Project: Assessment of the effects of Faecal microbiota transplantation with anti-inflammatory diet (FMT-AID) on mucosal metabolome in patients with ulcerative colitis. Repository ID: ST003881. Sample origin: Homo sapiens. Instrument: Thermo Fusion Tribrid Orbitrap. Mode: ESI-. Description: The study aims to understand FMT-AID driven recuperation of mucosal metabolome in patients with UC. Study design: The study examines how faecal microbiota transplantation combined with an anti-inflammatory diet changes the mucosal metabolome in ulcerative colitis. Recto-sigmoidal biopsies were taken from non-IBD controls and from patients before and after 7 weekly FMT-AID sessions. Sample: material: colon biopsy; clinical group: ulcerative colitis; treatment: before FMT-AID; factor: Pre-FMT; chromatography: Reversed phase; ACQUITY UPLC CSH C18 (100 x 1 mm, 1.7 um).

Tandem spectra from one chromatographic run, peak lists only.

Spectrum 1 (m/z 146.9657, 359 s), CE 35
mz  relative abundance
61.988  999
87.917  31
89.024  36
90.917  30
100.925  42
102.931  149
102.937  51
102.948  53
146.965  45

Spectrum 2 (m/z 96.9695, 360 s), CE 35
mz  relative abundance
78.958  999
79.957  710

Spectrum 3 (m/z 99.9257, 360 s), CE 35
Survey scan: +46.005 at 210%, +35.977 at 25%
mz  relative abundance
62.706  153
69.304  136
69.918  136
70.764  138
77.241  138
78.376  138
79.553  152
84.299  140
84.402  161
84.755  134
96.652  183
99.925  999

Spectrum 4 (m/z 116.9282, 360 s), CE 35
mz  relative abundance
99.925  999
100.925  40
116.928  928

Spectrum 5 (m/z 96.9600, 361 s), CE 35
mz  relative abundance
78.958  461
79.957  352
96.960  999

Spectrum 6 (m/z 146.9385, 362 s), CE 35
mz  relative abundance
61.988  999
65.980  37
74.082  37
101.924  41
102.931  185
102.937  45
102.948  37

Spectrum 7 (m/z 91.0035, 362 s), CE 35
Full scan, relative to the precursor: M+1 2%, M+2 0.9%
mz  relative abundance
53.826  916
53.854  894
58.265  906
59.333  925
84.619  935
89.150  999

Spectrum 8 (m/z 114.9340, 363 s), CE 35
mz  relative abundance
52.287  71
54.401  63
56.502  68
85.237  66
97.931  999
98.864  78
114.933  721

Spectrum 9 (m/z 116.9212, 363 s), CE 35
mz  relative abundance
99.925  999
100.925  40

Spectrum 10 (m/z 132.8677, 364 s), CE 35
mz  relative abundance
76.110  37
78.958  67
96.969  45
99.925  153
100.933  539
102.931  102
115.920  999
132.867  229

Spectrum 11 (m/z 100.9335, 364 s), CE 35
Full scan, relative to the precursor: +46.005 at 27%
mz  relative abundance
51.234  874
52.629  999
53.963  853
92.574  933

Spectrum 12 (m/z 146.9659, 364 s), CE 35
mz  relative abundance
61.988  999
88.917  37
89.024  46
93.095  36
100.925  53
102.931  215
102.937  62
102.948  47

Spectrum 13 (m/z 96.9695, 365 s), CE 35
mz  relative abundance
78.959  999
79.957  781

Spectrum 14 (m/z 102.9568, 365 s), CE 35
mz  relative abundance
54.974  991
66.057  999
100.126  833

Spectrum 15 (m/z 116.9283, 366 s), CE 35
mz  relative abundance
99.925  999
100.925  36
116.928  919

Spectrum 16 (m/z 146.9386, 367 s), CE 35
mz  relative abundance
61.988  999
90.938  39
100.925  32
101.999  33
102.931  219
102.948  49

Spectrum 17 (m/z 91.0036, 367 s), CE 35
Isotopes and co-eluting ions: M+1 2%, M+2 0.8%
mz  relative abundance
51.398  845
68.819  863
71.638  999
77.934  872
81.284  843
82.645  799

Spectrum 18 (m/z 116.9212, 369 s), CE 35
mz  relative abundance
99.925  999
100.925  32

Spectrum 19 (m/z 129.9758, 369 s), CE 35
mz  relative abundance
61.988  999
88.040  251
127.928  72

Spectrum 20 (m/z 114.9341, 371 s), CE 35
mz  relative abundance
62.388  76
63.624  78
63.646  73
65.477  73
73.409  76
79.143  75
81.721  76
86.182  80
89.789  74
96.477  75
97.931  914
100.495  85
114.933  999

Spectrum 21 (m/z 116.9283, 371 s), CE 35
mz  relative abundance
99.925  999
100.925  40
116.928  907

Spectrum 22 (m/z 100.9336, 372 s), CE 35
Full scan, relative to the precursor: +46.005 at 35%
mz  relative abundance
50.664  807
54.866  877
59.158  918
61.106  999
70.794  831
77.210  910
83.003  818

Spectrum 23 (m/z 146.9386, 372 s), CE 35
mz  relative abundance
61.988  999
89.024  40
93.051  34
100.925  72
100.933  61
102.931  195
102.937  71
130.121  32

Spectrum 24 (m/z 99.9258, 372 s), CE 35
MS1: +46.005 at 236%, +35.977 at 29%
mz  relative abundance
52.124  141
77.582  108
93.311  119
96.125  130
99.925  999

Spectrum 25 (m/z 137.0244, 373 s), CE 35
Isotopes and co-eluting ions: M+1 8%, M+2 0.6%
mz  relative abundance
93.034  999
137.024  88

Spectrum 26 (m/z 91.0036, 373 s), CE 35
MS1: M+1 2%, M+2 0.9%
mz  relative abundance
68.582  861
72.030  859
73.589  957
74.564  999

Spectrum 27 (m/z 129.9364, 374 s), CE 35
mz  relative abundance
51.067  106
61.988  999
66.948  85
88.040  336
108.090  92

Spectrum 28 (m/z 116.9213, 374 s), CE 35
mz  relative abundance
99.925  999
100.925  30

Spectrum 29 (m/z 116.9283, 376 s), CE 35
mz  relative abundance
99.925  839
116.928  999

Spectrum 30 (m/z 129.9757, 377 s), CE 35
mz  relative abundance
60.019  77
61.988  999
74.106  78
88.040  249
114.083  74
122.860  90

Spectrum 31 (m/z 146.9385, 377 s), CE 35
mz  relative abundance
61.988  999
100.933  92
101.007  53
102.931  241
124.074  54
139.173  58

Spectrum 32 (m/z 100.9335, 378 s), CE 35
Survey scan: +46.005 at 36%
mz  relative abundance
51.113  910
65.467  939
67.537  935
89.039  999

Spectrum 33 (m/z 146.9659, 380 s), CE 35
mz  relative abundance
61.988  999
71.931  49
75.059  48
89.024  66
96.072  50
102.931  250
102.948  66
146.965  71

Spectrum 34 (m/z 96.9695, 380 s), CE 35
mz  relative abundance
78.958  999
79.957  765

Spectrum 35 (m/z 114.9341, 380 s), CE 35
mz  relative abundance
57.050  73
65.953  68
97.931  769
114.933  999

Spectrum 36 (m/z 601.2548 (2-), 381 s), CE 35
mz  relative abundance
96.008  79
114.019  81
121.760  67
128.035  82
162.559  66
173.469  221
243.762  66
464.214  89
486.223  92
592.245  999
601.246  415
638.968  76
660.954  67
938.149  68

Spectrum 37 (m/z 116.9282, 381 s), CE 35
mz  relative abundance
99.925  817
100.925  28
116.928  999

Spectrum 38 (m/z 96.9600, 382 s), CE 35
mz  relative abundance
78.958  411
79.957  301
96.959  999

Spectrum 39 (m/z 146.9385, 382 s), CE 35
mz  relative abundance
61.988  999
76.872  58
100.933  77
102.931  338
102.948  105
143.916  61

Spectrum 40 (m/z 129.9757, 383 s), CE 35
mz  relative abundance
61.988  999
88.040  180
97.864  81
126.920  91

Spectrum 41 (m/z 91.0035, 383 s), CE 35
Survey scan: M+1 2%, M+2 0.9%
mz  relative abundance
50.189  811
51.475  943
51.742  999
59.152  801
64.443  900
73.511  826

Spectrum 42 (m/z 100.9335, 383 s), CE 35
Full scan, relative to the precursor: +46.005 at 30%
mz  relative abundance
51.567  835
65.523  801
79.674  999

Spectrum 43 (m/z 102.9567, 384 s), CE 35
mz  relative abundance
56.950  928
69.903  999

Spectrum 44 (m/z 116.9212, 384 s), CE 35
mz  relative abundance
99.925  999
100.925  31

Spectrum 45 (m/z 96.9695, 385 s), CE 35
mz  relative abundance
78.958  999
79.957  743

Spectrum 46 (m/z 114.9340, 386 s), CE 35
mz  relative abundance
51.174  70
56.447  85
62.700  73
69.495  85
81.225  92
96.485  94
97.867  77
97.931  897
99.671  80
108.491  73
108.588  74
114.933  999

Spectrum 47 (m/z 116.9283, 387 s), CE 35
mz  relative abundance
99.925  763
116.928  999

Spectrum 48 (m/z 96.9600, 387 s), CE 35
mz  relative abundance
78.958  437
79.957  335
96.959  999

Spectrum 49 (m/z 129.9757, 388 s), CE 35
mz  relative abundance
53.139  81
53.681  84
61.378  96
61.988  999
62.808  94
69.058  89
86.569  96
87.640  91
88.040  198
111.814  99

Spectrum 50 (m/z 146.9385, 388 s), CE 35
mz  relative abundance
57.921  46
61.988  999
66.948  58
102.931  270
123.043  47
138.175  42

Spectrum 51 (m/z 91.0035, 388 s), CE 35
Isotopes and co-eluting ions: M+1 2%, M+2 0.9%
mz  relative abundance
50.974  945
54.660  999
64.039  930
73.172  976

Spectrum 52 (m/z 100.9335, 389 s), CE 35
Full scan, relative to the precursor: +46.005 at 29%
mz  relative abundance
52.864  795
58.865  999
61.389  920
69.036  902
88.104  903

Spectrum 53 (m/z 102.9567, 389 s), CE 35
mz  relative abundance
51.689  911
52.339  919
58.840  850
60.269  931
60.853  876
78.777  917
82.303  864
82.485  999
86.042  954

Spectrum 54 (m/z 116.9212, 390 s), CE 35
mz  relative abundance
99.925  999

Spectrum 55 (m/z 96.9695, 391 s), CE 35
mz  relative abundance
78.958  999
79.957  712

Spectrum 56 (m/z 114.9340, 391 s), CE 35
mz  relative abundance
56.623  75
58.035  67
58.685  80
58.688  82
97.931  848
111.469  81
114.933  999

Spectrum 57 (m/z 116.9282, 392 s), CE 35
mz  relative abundance
99.925  881
116.928  999

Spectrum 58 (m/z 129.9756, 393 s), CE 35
mz  relative abundance
58.009  74
61.988  999
88.040  208
97.931  103
122.940  81

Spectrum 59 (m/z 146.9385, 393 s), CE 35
mz  relative abundance
54.086  38
61.988  999
73.908  42
100.933  66
102.931  132
102.948  54
116.909  39

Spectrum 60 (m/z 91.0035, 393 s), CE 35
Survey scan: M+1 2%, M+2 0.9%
mz  relative abundance
55.783  909
68.780  870
69.155  999
70.452  812
75.829  877
85.787  869
